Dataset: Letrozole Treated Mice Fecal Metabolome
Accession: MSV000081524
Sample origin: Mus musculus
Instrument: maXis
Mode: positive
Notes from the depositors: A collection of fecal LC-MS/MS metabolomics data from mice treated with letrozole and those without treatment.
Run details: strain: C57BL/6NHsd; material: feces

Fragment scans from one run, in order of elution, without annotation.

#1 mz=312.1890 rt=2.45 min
{77.0366, 76}
{105.0296, 803}
{111.0371, 95}
{133.0945, 72}
{135.0448, 72}
{136.9164, 108}
{141.0477, 91}
{149.0566, 1000}
{151.1050, 64}
{166.0684, 68}
{173.0570, 63}
{179.0349, 63}
{193.1436, 69}
{197.0745, 82}
{210.8777, 68}
{219.0137, 95}
{220.8739, 95}
{233.1038, 109}
{246.9087, 136}
{250.1168, 69}
{270.9586, 77}
{295.1914, 65}

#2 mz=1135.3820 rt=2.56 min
{145.0444, 61}
{145.0576, 100}
{163.0551, 260}
{287.1385, 48}
{289.0870, 66}
{325.1106, 1000}
{326.1123, 98}
{328.1159, 55}
{337.1004, 122}
{343.1182, 64}
{348.1599, 58}
{353.1273, 48}
{369.2439, 46}
{487.1677, 307}
{488.1582, 153}
{615.3037, 84}
{649.2053, 126}
{664.2551, 54}
{711.2058, 50}
{790.9088, 78}
{929.2676, 67}
{1133.4479, 78}

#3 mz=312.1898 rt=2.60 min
{105.0302, 854}
{134.0938, 75}
{136.0883, 68}
{149.0555, 1000}
{150.0855, 54}
{152.1002, 55}
{182.0750, 58}
{191.0175, 60}
{195.1098, 134}
{206.0179, 86}
{209.0825, 55}
{211.1438, 106}
{220.9888, 60}
{226.0889, 58}
{236.0246, 55}
{239.0369, 72}
{242.0713, 77}
{250.0492, 56}
{256.8922, 73}
{266.0770, 60}
{271.1073, 58}
{277.0782, 60}

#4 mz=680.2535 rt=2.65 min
{337.1021, 464}
{338.1078, 87}
{365.1338, 1000}
{366.1361, 238}
{367.1378, 32}

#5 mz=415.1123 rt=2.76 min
{134.0627, 23}
{138.0491, 23}
{144.0413, 22}
{162.0519, 1000}
{163.0552, 134}
{190.0475, 91}
{208.0578, 288}
{209.0560, 25}

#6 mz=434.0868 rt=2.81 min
{116.0644, 107}
{145.0569, 80}
{157.0893, 52}
{162.0500, 529}
{163.0542, 79}
{190.0495, 58}
{208.0596, 367}
{211.1104, 55}
{217.0826, 48}
{230.0396, 1000}
{248.0543, 85}
{264.0149, 129}
{282.0293, 169}
{300.0348, 70}
{304.1161, 62}
{310.1560, 58}
{328.1661, 56}
{331.1492, 49}
{344.1613, 51}
{411.1107, 64}
{417.2423, 48}
{419.0642, 50}

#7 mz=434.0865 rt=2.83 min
{144.0487, 35}
{162.0503, 192}
{164.1065, 34}
{185.0911, 31}
{190.0459, 133}
{208.0573, 446}
{209.0578, 32}
{212.1291, 30}
{230.0400, 1000}
{241.1191, 49}
{264.0151, 67}
{265.0556, 34}
{268.0065, 33}
{282.0253, 137}
{300.0362, 78}
{301.0663, 31}
{307.1321, 32}
{355.0890, 31}
{410.9622, 40}
{417.1758, 43}
{418.1522, 51}
{426.0719, 35}

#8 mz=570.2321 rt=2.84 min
{101.1053, 32}
{116.0651, 46}
{162.0475, 90}
{163.0729, 38}
{185.0956, 31}
{187.1435, 32}
{190.0407, 54}
{191.0027, 40}
{223.1003, 35}
{243.0302, 36}
{256.1121, 323}
{295.1328, 33}
{315.1683, 37}
{337.1038, 1000}
{338.1046, 239}
{357.1930, 33}
{363.0768, 51}
{365.1311, 377}
{366.1375, 89}
{367.1689, 36}
{397.6659, 30}
{437.0782, 35}

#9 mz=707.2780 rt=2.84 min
{133.0559, 40}
{185.0900, 36}
{190.0417, 44}
{208.0575, 123}
{223.9949, 42}
{275.1031, 45}
{299.0707, 42}
{311.1491, 41}
{362.0833, 45}
{365.1328, 1000}
{366.1383, 231}
{367.1479, 70}
{377.6645, 38}
{395.0755, 37}
{404.1825, 47}
{452.1941, 35}
{468.1125, 36}
{495.1424, 44}
{522.1261, 36}
{585.1573, 37}
{651.7801, 39}
{707.2850, 38}

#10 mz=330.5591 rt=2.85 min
{105.0301, 151}
{136.0718, 20}
{144.0458, 30}
{149.0560, 1000}
{150.0601, 60}
{162.0514, 352}
{163.0543, 26}
{208.0567, 34}
{209.1282, 20}
{238.0368, 22}
{246.0041, 32}
{254.0326, 29}
{256.0457, 66}
{264.0156, 72}
{270.0272, 23}
{282.0280, 166}
{283.0330, 41}
{285.0388, 24}
{286.0212, 24}
{300.0338, 68}

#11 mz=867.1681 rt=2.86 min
{208.0593, 115}
{230.0401, 55}
{232.0435, 43}
{249.0305, 51}
{302.9896, 51}
{406.1106, 53}
{425.1747, 56}
{441.1798, 53}
{452.9612, 43}
{453.0594, 1000}
{454.0635, 243}
{455.0576, 89}
{471.0105, 70}
{471.0676, 611}
{472.0791, 79}
{474.0638, 66}
{501.0457, 45}
{515.0997, 44}
{558.6988, 48}
{570.1648, 49}
{660.1144, 190}
{664.7015, 51}

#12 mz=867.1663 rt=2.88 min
{208.0567, 193}
{209.0591, 22}
{230.0382, 36}
{246.0125, 29}
{453.0587, 1000}
{454.0631, 228}
{455.0649, 43}
{456.0761, 24}
{471.0693, 758}
{472.0739, 143}
{473.0763, 72}
{659.2249, 24}
{660.1107, 69}
{698.0637, 42}
{699.0588, 23}

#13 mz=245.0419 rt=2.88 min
{86.0907, 54}
{91.0483, 58}
{134.0549, 109}
{136.0733, 76}
{144.0415, 122}
{146.0559, 162}
{162.0520, 1000}
{163.0598, 84}
{164.0423, 44}
{164.0693, 73}
{174.0164, 86}
{191.0465, 51}
{199.9979, 97}
{208.0222, 62}
{210.0394, 75}
{220.0238, 168}
{221.0266, 56}
{228.0126, 59}
{228.0459, 51}
{236.0251, 148}
{238.0341, 248}
{239.0200, 49}

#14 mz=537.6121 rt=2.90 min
{149.0551, 37}
{162.0513, 222}
{190.0474, 136}
{208.0579, 1000}
{209.0614, 164}
{236.0390, 44}
{246.0047, 28}
{264.0165, 35}
{282.0242, 112}
{331.0627, 32}
{337.1024, 35}
{440.2544, 33}
{453.0585, 675}
{454.0613, 157}
{455.0580, 33}
{471.0677, 427}
{472.0724, 112}
{473.0789, 23}

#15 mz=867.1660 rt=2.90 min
{208.0584, 30}
{453.0582, 1000}
{454.0613, 197}
{455.0612, 45}
{471.0685, 661}
{472.0713, 157}
{473.0703, 25}
{660.1150, 48}
{661.1121, 32}
{698.0592, 30}

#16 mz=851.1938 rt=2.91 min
{208.0578, 25}
{230.0398, 319}
{231.0438, 40}
{437.0814, 1000}
{438.0831, 352}
{439.0801, 179}
{440.0866, 28}
{455.0926, 137}
{456.0941, 62}
{457.0861, 33}
{644.1350, 29}

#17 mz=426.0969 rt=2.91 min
{144.0771, 107}
{162.0514, 1000}
{163.0558, 97}
{180.9853, 45}
{185.0761, 47}
{190.0461, 145}
{208.0565, 872}
{209.0568, 60}
{213.1199, 60}
{217.0933, 103}
{240.0677, 53}
{252.1272, 44}
{282.0230, 46}
{295.1647, 103}
{329.0846, 40}
{349.1058, 36}
{367.1066, 93}
{385.1243, 188}
{386.1265, 80}
{409.0855, 61}
{411.1074, 63}
{419.0739, 109}

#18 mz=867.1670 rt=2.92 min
{208.0564, 54}
{453.0587, 1000}
{454.0627, 171}
{455.0642, 41}
{471.0684, 598}
{472.0761, 121}
{660.1082, 26}
{698.0620, 23}

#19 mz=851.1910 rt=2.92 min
{230.0391, 78}
{437.0816, 1000}
{438.0832, 336}
{439.0808, 161}
{440.0862, 32}
{455.0908, 85}
{456.0877, 25}

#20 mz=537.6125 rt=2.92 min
{162.0516, 520}
{163.0536, 22}
{190.0471, 284}
{191.0497, 52}
{208.0582, 938}
{209.0612, 93}
{246.0037, 36}
{264.0133, 87}
{282.0255, 168}
{300.0348, 35}
{337.1039, 68}
{437.0722, 25}
{440.2581, 23}
{453.0595, 1000}
{454.0606, 228}
{455.0616, 66}
{471.0686, 493}
{472.0773, 70}
{473.0789, 25}

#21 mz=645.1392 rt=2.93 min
{105.0278, 39}
{149.0555, 326}
{162.0512, 301}
{190.0463, 194}
{208.0554, 350}
{209.0598, 108}
{230.0406, 308}
{264.0188, 63}
{367.1129, 47}
{385.1239, 66}
{410.0918, 48}
{411.0972, 43}
{437.0820, 1000}
{438.0828, 449}
{439.0760, 253}
{453.0569, 234}
{454.0643, 172}
{455.0831, 118}
{457.0654, 68}
{471.0683, 167}
{472.0787, 68}
{473.0752, 68}

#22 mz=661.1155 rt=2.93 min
{162.0505, 91}
{163.0533, 26}
{190.0474, 71}
{208.0593, 140}
{246.0062, 70}
{247.0060, 30}
{264.0153, 88}
{282.0259, 410}
{289.1285, 30}
{300.0355, 187}
{302.0525, 32}
{365.1337, 42}
{368.0446, 45}
{451.1289, 29}
{453.0582, 1000}
{454.0649, 135}
{455.2424, 24}
{457.0565, 34}
{471.0677, 376}
{472.0721, 132}
{473.0885, 24}
{489.0797, 37}

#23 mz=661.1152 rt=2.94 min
{116.0656, 43}
{162.0505, 57}
{190.0467, 44}
{208.0573, 87}
{246.0102, 95}
{264.0137, 227}
{265.0310, 86}
{282.0236, 446}
{283.0310, 52}
{283.0809, 41}
{300.0345, 223}
{337.1072, 79}
{351.1229, 38}
{451.0412, 38}
{453.0600, 1000}
{454.0657, 269}
{456.0819, 46}
{471.0725, 469}
{472.0719, 199}
{473.0819, 46}
{476.1495, 40}
{533.4944, 39}

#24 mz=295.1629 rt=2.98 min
{95.0555, 318}
{106.0584, 168}
{110.0752, 145}
{118.0590, 103}
{119.0424, 101}
{130.0671, 92}
{132.0641, 361}
{133.0723, 542}
{144.0243, 121}
{144.0458, 121}
{151.0277, 94}
{177.1003, 103}
{195.1099, 1000}
{196.1148, 160}
{198.1058, 110}
{204.0583, 113}
{206.0607, 99}
{222.0657, 141}
{235.1420, 116}
{238.0511, 96}
{240.0722, 118}
{295.1666, 509}

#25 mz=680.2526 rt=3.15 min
{337.1021, 538}
{338.1050, 101}
{365.1326, 1000}
{366.1384, 292}
{367.1318, 36}

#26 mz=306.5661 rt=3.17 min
{116.0710, 59}
{128.0470, 86}
{132.0423, 75}
{146.0565, 1000}
{147.0623, 73}
{174.0534, 44}
{184.0068, 57}
{190.0207, 47}
{192.0642, 86}
{196.0265, 65}
{202.0153, 110}
{202.0760, 51}
{222.0438, 47}
{230.0105, 275}
{238.0359, 308}
{239.0389, 57}
{240.0501, 232}
{248.0172, 279}
{250.0228, 46}
{266.0307, 740}
{267.0341, 82}
{284.0432, 158}

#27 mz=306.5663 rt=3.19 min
{128.0462, 93}
{146.0569, 1000}
{146.0959, 70}
{147.0627, 77}
{149.0550, 60}
{186.0170, 77}
{192.0611, 147}
{202.0158, 88}
{215.0186, 55}
{220.0309, 65}
{221.0367, 65}
{225.0597, 101}
{230.0098, 287}
{238.0367, 271}
{240.0473, 90}
{248.0218, 431}
{249.0238, 105}
{254.0358, 71}
{256.0495, 114}
{266.0305, 804}
{267.0383, 81}
{284.0413, 272}

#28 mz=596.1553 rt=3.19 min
{121.0806, 100}
{128.0673, 101}
{146.0563, 135}
{185.1599, 134}
{192.0662, 230}
{214.0464, 653}
{259.0899, 101}
{266.0303, 190}
{283.1551, 102}
{337.1030, 256}
{344.1749, 103}
{353.1306, 144}
{365.1371, 117}
{377.0948, 243}
{379.1054, 185}
{405.0914, 1000}
{406.0929, 251}
{407.0862, 122}
{421.0648, 161}
{423.1002, 316}
{425.0948, 136}
{538.2515, 104}

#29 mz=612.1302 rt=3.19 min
{155.0722, 112}
{180.0660, 112}
{192.0653, 181}
{214.0841, 121}
{230.0096, 189}
{245.0656, 118}
{248.0237, 228}
{266.0316, 687}
{267.0367, 191}
{284.0405, 452}
{297.0889, 129}
{337.1037, 179}
{365.0894, 163}
{365.1410, 340}
{366.1409, 112}
{404.1915, 164}
{421.0691, 1000}
{421.1763, 496}
{422.0757, 433}
{439.0811, 530}
{440.1177, 132}
{595.3150, 111}

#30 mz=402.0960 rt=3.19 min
{110.0621, 54}
{136.0608, 45}
{146.0555, 271}
{149.0759, 58}
{163.0782, 71}
{174.0513, 75}
{192.0643, 194}
{214.0448, 1000}
{217.0444, 46}
{220.0507, 54}
{230.0027, 71}
{235.0472, 51}
{240.1000, 55}
{242.1191, 50}
{248.0186, 122}
{266.0311, 268}
{267.0335, 77}
{284.0406, 140}
{294.1683, 47}
{329.7201, 55}
{353.1414, 59}
{399.3085, 86}

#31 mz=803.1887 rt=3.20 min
{97.0217, 44}
{133.0943, 45}
{192.0629, 78}
{266.0302, 120}
{285.1202, 47}
{365.0571, 64}
{373.0544, 42}
{374.1014, 50}
{401.0701, 56}
{421.0685, 1000}
{422.0746, 195}
{439.0821, 535}
{440.0967, 71}
{513.2816, 40}
{519.2028, 45}
{534.0190, 49}
{610.2006, 42}
{612.2546, 40}
{613.1362, 54}
{649.7352, 40}
{655.3393, 47}
{801.2724, 41}

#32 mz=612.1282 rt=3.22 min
{146.0569, 72}
{192.0614, 63}
{230.0104, 160}
{238.0341, 42}
{240.0583, 39}
{248.0204, 320}
{266.0298, 672}
{267.0331, 71}
{284.0400, 235}
{295.1180, 44}
{295.1580, 52}
{337.0982, 40}
{347.1315, 37}
{365.1349, 102}
{403.1772, 43}
{416.2173, 48}
{421.0702, 1000}
{421.1785, 76}
{422.0697, 240}
{439.0772, 380}
{440.0827, 99}
{595.3113, 46}

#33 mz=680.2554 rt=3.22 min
{337.1019, 526}
{338.1040, 122}
{365.1337, 1000}
{366.0612, 23}
{366.1393, 242}
{367.1431, 37}
{399.1542, 20}
{487.1675, 21}

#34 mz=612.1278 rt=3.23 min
{130.0833, 41}
{174.0564, 56}
{213.1186, 73}
{230.0090, 147}
{248.0210, 278}
{266.0312, 753}
{267.0338, 83}
{269.1230, 39}
{283.2037, 34}
{284.0413, 244}
{285.0428, 56}
{286.0412, 32}
{321.1280, 42}
{355.1346, 32}
{366.1469, 36}
{421.0704, 1000}
{421.1843, 47}
{422.0733, 191}
{423.0775, 51}
{439.0799, 321}
{440.0888, 58}
{456.6956, 30}

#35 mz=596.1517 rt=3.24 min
{146.0571, 50}
{174.0521, 42}
{192.0652, 135}
{214.0455, 46}
{263.1010, 50}
{279.1256, 49}
{281.1272, 50}
{283.1184, 62}
{309.1229, 45}
{335.1222, 69}
{337.1027, 103}
{338.1115, 43}
{351.1229, 57}
{353.1356, 91}
{365.1292, 71}
{366.1447, 45}
{379.1111, 67}
{380.1123, 68}
{387.0810, 46}
{405.0893, 1000}
{406.0924, 340}
{407.0869, 121}

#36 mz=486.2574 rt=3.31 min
{107.0443, 247}
{110.0614, 102}
{116.0699, 130}
{136.0680, 139}
{137.0677, 125}
{179.0800, 115}
{182.0569, 92}
{204.0748, 92}
{206.1139, 1000}
{207.1175, 137}
{213.0952, 179}
{228.1354, 107}
{231.0470, 107}
{246.1342, 115}
{253.1292, 121}
{265.1581, 107}
{294.2137, 126}
{303.1010, 102}
{348.1421, 92}
{442.2737, 158}
{443.2729, 101}
{458.2212, 99}

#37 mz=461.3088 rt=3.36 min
{93.0655, 64}
{107.0800, 42}
{115.0483, 36}
{125.0535, 33}
{133.0974, 122}
{135.1131, 1000}
{136.1135, 124}
{139.0742, 84}
{146.0552, 74}
{149.1294, 91}
{159.1097, 38}
{164.0590, 42}
{166.0533, 33}
{177.1254, 119}
{191.1160, 34}
{195.1381, 217}
{211.1293, 43}
{234.1129, 36}
{237.1019, 33}
{242.0785, 33}
{251.0979, 73}
{253.1476, 38}

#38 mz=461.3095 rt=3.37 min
{109.0626, 75}
{121.0613, 76}
{125.0542, 107}
{133.0987, 122}
{135.1123, 1000}
{136.1135, 110}
{139.0708, 75}
{141.0354, 138}
{146.0601, 113}
{148.0477, 96}
{159.0715, 85}
{177.1234, 229}
{195.1362, 265}
{211.1277, 112}
{218.0858, 83}
{223.1517, 80}
{257.0762, 75}
{270.1078, 105}
{271.1414, 83}
{320.1638, 76}
{324.1519, 113}
{325.1319, 83}

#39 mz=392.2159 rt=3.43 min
{86.0530, 248}
{86.0919, 282}
{88.0735, 162}
{96.0777, 114}
{98.0923, 1000}
{99.0945, 130}
{120.0765, 334}
{121.0781, 116}
{142.1182, 136}
{147.0568, 126}
{153.0699, 107}
{155.1118, 227}
{162.0513, 124}
{171.1459, 242}
{181.1282, 138}
{195.1096, 131}
{199.1399, 740}
{200.1587, 103}
{227.1353, 137}
{229.1185, 120}
{270.1197, 104}
{359.1568, 118}

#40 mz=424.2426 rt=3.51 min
{84.0405, 116}
{100.0707, 509}
{107.0508, 142}
{118.0842, 1000}
{119.0879, 154}
{122.0637, 107}
{128.0673, 271}
{139.0388, 150}
{152.0688, 133}
{167.0793, 135}
{181.9868, 121}
{197.0663, 132}
{201.0536, 177}
{213.1159, 150}
{229.0554, 140}
{231.1658, 365}
{245.0322, 124}
{267.0416, 113}
{281.1178, 113}
{294.1187, 152}
{309.0775, 305}
{336.0339, 111}

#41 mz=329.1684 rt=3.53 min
{97.0723, 49}
{105.0292, 870}
{110.0541, 81}
{124.0737, 106}
{125.0762, 58}
{128.0666, 60}
{131.0696, 43}
{134.0631, 42}
{140.1394, 43}
{149.0567, 1000}
{152.0667, 501}
{165.0624, 46}
{170.0789, 82}
{179.1050, 61}
{181.0426, 64}
{181.1140, 43}
{184.1147, 46}
{189.0563, 48}
{231.0906, 49}
{232.0781, 44}
{259.1197, 43}
{268.1306, 56}

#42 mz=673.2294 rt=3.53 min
{132.1041, 97}
{136.0748, 159}
{149.0609, 132}
{159.0869, 128}
{163.0713, 1000}
{204.1116, 250}
{239.0455, 105}
{263.1366, 112}
{267.0883, 91}
{279.1390, 247}
{285.0609, 116}
{285.1352, 223}
{298.1178, 103}
{313.1197, 94}
{315.1402, 254}
{329.1570, 172}
{357.1418, 98}
{365.1296, 115}
{395.1022, 118}
{476.1903, 204}
{591.2577, 243}
{592.2535, 99}

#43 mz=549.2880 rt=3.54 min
{110.0566, 124}
{116.0642, 90}
{120.0765, 222}
{147.0692, 81}
{149.0618, 112}
{155.0805, 162}
{192.1049, 120}
{213.1204, 86}
{223.1413, 1000}
{224.1455, 341}
{251.1346, 459}
{261.1121, 112}
{263.1346, 270}
{264.1452, 174}
{273.0665, 93}
{305.1251, 82}
{321.1205, 112}
{337.1012, 551}
{338.1072, 88}
{363.1577, 81}
{515.2640, 80}
{547.2393, 86}

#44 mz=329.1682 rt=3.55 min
{98.0553, 39}
{105.0289, 567}
{116.0451, 46}
{123.0466, 35}
{124.0736, 46}
{132.0459, 45}
{149.0567, 1000}
{152.0663, 191}
{158.0092, 42}
{159.1122, 40}
{167.0930, 41}
{174.0471, 39}
{176.1081, 36}
{181.0063, 35}
{182.1492, 35}
{192.0488, 38}
{197.0880, 50}
{206.0957, 44}
{252.1232, 43}
{259.1137, 39}
{283.0870, 38}
{323.1052, 45}

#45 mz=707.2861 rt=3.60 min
{116.0662, 47}
{160.0378, 106}
{162.0549, 61}
{164.0712, 57}
{196.0670, 49}
{202.0738, 40}
{221.0622, 52}
{229.0805, 42}
{243.0891, 49}
{325.1150, 45}
{337.1016, 50}
{350.1088, 48}
{363.1973, 54}
{365.1356, 1000}
{366.1392, 242}
{368.0990, 47}
{405.1729, 42}
{445.1635, 45}
{663.6613, 45}
{687.2966, 48}
{689.2982, 49}
{704.3096, 58}

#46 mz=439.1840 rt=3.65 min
{107.0425, 178}
{114.0497, 117}
{120.0763, 261}
{136.0686, 118}
{147.0394, 1000}
{199.1364, 121}
{201.0515, 644}
{202.0540, 193}
{204.1015, 318}
{205.1046, 129}
{206.0869, 115}
{206.1131, 141}
{244.0568, 195}
{256.0567, 788}
{257.0674, 150}
{257.1125, 112}
{275.1801, 116}
{291.0564, 269}
{298.1113, 154}
{323.0838, 503}
{357.1490, 131}
{394.1617, 123}

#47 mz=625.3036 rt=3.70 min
{116.0681, 95}
{187.1426, 173}
{204.0854, 120}
{222.0955, 1000}
{223.0930, 107}
{263.1355, 220}
{309.1379, 127}
{309.1815, 91}
{311.1045, 109}
{318.0926, 112}
{335.1804, 351}
{336.1889, 100}
{337.1031, 308}
{354.1825, 90}
{356.1180, 89}
{363.1772, 221}
{374.1459, 89}
{398.1129, 94}
{420.6693, 96}
{443.1747, 139}
{510.2460, 87}
{622.0242, 100}

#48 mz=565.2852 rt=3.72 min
{114.0507, 105}
{120.0782, 199}
{162.0733, 173}
{170.1035, 118}
{203.1126, 107}
{203.1408, 140}
{215.1333, 170}
{249.0977, 119}
{251.1255, 232}
{257.1457, 132}
{263.1381, 195}
{275.1604, 204}
{283.0893, 119}
{291.1285, 147}
{303.1505, 117}
{337.1028, 1000}
{351.0884, 105}
{357.1215, 112}
{363.1513, 103}
{405.0752, 112}
{415.1085, 124}
{417.1064, 122}

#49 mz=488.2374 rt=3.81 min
{108.0397, 252}
{110.0665, 162}
{119.0844, 106}
{120.0364, 99}
{120.0746, 102}
{122.0580, 218}
{126.0506, 177}
{138.0513, 761}
{145.0968, 75}
{166.0462, 1000}
{166.0782, 89}
{170.1138, 130}
{211.1505, 83}
{234.1803, 79}
{245.1278, 108}
{277.1526, 191}
{279.1638, 74}
{295.1616, 275}
{297.0594, 82}
{312.0069, 86}
{337.0934, 75}
{488.2313, 437}

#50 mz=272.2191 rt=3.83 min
{81.0649, 148}
{83.0467, 105}
{95.0821, 243}
{98.0937, 91}
{103.0498, 82}
{109.0608, 130}
{119.0816, 155}
{121.0907, 136}
{141.1051, 91}
{158.1062, 107}
{163.0218, 85}
{164.0743, 82}
{166.1543, 80}
{170.0119, 99}
{175.0216, 92}
{222.1817, 647}
{223.1818, 88}
{226.0623, 91}
{230.0128, 81}
{254.2093, 1000}
{255.2103, 190}
{272.2182, 142}

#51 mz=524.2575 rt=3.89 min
{120.0791, 111}
{172.0942, 126}
{180.0998, 157}
{181.0990, 95}
{182.0640, 77}
{202.0979, 93}
{210.1459, 97}
{218.0985, 1000}
{219.0439, 94}
{228.0839, 174}
{233.0769, 75}
{246.0945, 82}
{275.1622, 84}
{288.1461, 79}
{328.1623, 74}
{331.1859, 109}
{332.1891, 99}
{337.0984, 213}
{374.1370, 73}
{378.1670, 91}
{391.7995, 83}
{501.1454, 79}

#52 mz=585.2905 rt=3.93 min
{116.0646, 70}
{120.0751, 84}
{122.0567, 104}
{126.0522, 87}
{138.0498, 137}
{166.0457, 1000}
{167.0480, 214}
{170.1154, 61}
{180.0965, 96}
{229.1174, 70}
{251.1311, 112}
{277.1490, 88}
{295.1624, 232}
{296.1620, 80}
{323.1553, 65}
{337.1011, 211}
{338.1030, 154}
{541.2606, 87}
{542.2525, 62}
{567.3039, 62}
{583.3495, 90}
{585.2910, 330}

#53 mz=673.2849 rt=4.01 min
{149.0574, 350}
{163.0717, 1000}
{163.1200, 77}
{180.0978, 91}
{337.0887, 88}
{343.1599, 443}
{344.1726, 516}
{345.1782, 147}
{361.1562, 97}
{367.1494, 81}
{413.2409, 82}
{419.0987, 88}
{446.2264, 80}
{462.1851, 94}
{469.2565, 254}
{470.2636, 78}
{548.1912, 105}
{549.2193, 132}
{562.8142, 83}
{670.3706, 76}
{671.3380, 80}
{673.2896, 933}

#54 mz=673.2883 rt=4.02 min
{91.0550, 71}
{149.0554, 267}
{163.0726, 1000}
{164.0759, 69}
{177.0502, 70}
{180.1023, 80}
{221.1008, 86}
{263.1430, 79}
{337.1011, 195}
{343.1507, 199}
{344.1690, 531}
{345.1794, 118}
{360.1755, 90}
{361.1601, 71}
{365.1349, 71}
{430.2365, 89}
{469.2578, 199}
{476.2129, 81}
{548.2078, 136}
{549.2065, 147}
{555.8128, 82}
{673.2897, 573}

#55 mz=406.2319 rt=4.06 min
{82.0624, 82}
{86.0910, 397}
{97.0945, 82}
{100.0705, 585}
{112.1081, 517}
{113.0679, 91}
{120.0762, 165}
{124.1078, 146}
{126.1226, 201}
{127.0829, 108}
{141.1341, 103}
{142.1189, 82}
{145.0905, 80}
{149.0586, 61}
{152.1017, 79}
{169.1305, 658}
{170.1342, 102}
{213.1560, 1000}
{214.1613, 107}
{241.1500, 76}
{279.1671, 119}
{387.0774, 118}

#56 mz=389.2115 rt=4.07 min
{146.0558, 95}
{253.0830, 98}
{291.0830, 136}
{305.0343, 156}
{307.0844, 144}
{311.0770, 104}
{317.1925, 1000}
{318.1984, 177}
{327.0487, 116}
{327.1060, 308}
{328.1037, 125}
{335.0785, 210}
{343.0808, 256}
{353.0862, 419}
{355.0876, 139}
{369.0659, 387}
{370.0629, 163}
{371.0571, 98}
{371.0948, 603}
{372.0966, 220}
{387.0751, 296}
{389.2146, 282}

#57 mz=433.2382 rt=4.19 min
{91.0484, 81}
{97.0651, 78}
{107.0805, 78}
{109.1024, 100}
{112.1065, 88}
{119.0825, 90}
{121.0597, 81}
{130.0809, 125}
{133.0905, 91}
{142.1077, 79}
{145.1011, 88}
{180.0994, 80}
{240.0958, 83}
{247.0902, 145}
{277.1084, 102}
{297.0636, 78}
{331.0265, 85}
{361.2214, 1000}
{362.2193, 167}
{371.1600, 83}
{431.2049, 99}
{433.2400, 680}

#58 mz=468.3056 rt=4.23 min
{93.0435, 130}
{110.0663, 471}
{111.0426, 132}
{111.0661, 168}
{120.0784, 118}
{123.1173, 106}
{134.0998, 123}
{135.1131, 166}
{156.0715, 1000}
{157.0723, 209}
{200.1475, 107}
{222.1017, 116}
{285.1583, 153}
{308.1858, 169}
{333.1622, 143}
{344.1682, 242}
{345.1816, 418}
{357.1850, 106}
{384.1646, 111}
{389.7276, 112}
{409.1599, 170}
{431.0258, 113}

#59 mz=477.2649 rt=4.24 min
{91.0494, 70}
{93.0630, 65}
{141.0503, 80}
{151.1072, 84}
{152.0505, 65}
{152.0717, 90}
{176.0314, 70}
{180.0998, 94}
{183.1145, 85}
{189.1306, 71}
{200.0693, 82}
{223.0658, 96}
{272.0794, 68}
{299.0962, 70}
{323.2266, 98}
{367.1299, 82}
{380.2088, 85}
{390.9384, 94}
{405.2463, 1000}
{406.2487, 257}
{442.1369, 67}
{477.2635, 737}

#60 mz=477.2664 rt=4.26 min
{96.0775, 105}
{101.1008, 107}
{128.0637, 141}
{130.0881, 109}
{145.0944, 126}
{153.0173, 104}
{153.0934, 124}
{170.0621, 125}
{251.0024, 106}
{253.1171, 123}
{259.1088, 154}
{261.1341, 120}
{263.1719, 107}
{271.0945, 128}
{285.1892, 109}
{313.0978, 115}
{327.1595, 143}
{359.1898, 137}
{405.2464, 966}
{406.2512, 226}
{441.1405, 123}
{477.2645, 1000}
